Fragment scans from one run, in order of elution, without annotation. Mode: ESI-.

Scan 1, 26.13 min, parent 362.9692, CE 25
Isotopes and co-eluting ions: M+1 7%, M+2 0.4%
118.9924 11
168.9894 28
202.0788 100
202.1010 12
202.1075 4
202.1138 3
202.8860 3
318.9798 38
319.9829 3

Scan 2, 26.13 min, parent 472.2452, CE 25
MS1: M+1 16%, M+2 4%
96.9599 3
98.9556 3
202.0788 100
202.1011 10
202.1074 4
202.1137 2
202.8896 3

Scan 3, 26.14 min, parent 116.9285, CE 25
73.0291 7
99.9255 58
116.9282 100

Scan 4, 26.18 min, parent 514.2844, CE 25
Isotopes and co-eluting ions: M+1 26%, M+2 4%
202.0505 6
202.0788 100
202.1010 9
202.1075 4
202.8878 3

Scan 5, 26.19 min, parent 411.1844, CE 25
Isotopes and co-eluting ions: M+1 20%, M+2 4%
96.9598 14
202.0788 100
202.1013 12
202.1074 5
202.1138 4
411.1849 44

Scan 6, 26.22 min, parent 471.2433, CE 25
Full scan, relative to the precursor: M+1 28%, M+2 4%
96.9599 7
202.0788 6
202.1010 1
471.2420 100

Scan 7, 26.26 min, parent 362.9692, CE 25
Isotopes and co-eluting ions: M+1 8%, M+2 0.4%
118.9924 10
168.9894 34
202.0504 6
202.0788 100
202.1012 10
202.1075 4
202.1135 3
202.8873 2
318.9797 26
319.9821 2

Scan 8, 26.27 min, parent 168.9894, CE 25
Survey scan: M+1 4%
53.9096 4
58.0878 5
94.0846 5
102.1371 5
116.1357 4
123.9012 5
132.8719 5
165.9858 4
168.9893 100

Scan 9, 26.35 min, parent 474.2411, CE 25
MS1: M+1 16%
96.9598 3
98.9555 5
202.0448 2
202.0497 7
202.0788 100
202.1014 10
202.1072 4
202.1138 3
202.8873 2

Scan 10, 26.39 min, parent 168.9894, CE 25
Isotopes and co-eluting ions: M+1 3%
66.4954 3
67.5217 4
69.1092 4
91.6633 3
92.3449 4
104.6164 4
156.9317 4
165.5355 4
168.9893 100

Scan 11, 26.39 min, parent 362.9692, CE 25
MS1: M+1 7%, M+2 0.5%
118.9923 15
168.9893 41
202.0788 100
202.1009 10
202.1075 5
202.1137 4
202.8879 2
318.9798 29
319.9825 2

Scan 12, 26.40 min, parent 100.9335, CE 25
83.0671 4
83.9305 11
100.9333 100

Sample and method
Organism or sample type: Homo sapiens
Instrument: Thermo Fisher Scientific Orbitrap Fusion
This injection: extract: methanol; clinical group: maternal vitamin D sufficient (25-D >45 ng/mL); material: infant stool; sample source: Infant Stool MS Ionization; vitamin d status: High; chromatography: Reversed phase; Phenomenex Luna C18 (100 mm x 1 mm, 3-micron, 100 angstrom Pore)
Title: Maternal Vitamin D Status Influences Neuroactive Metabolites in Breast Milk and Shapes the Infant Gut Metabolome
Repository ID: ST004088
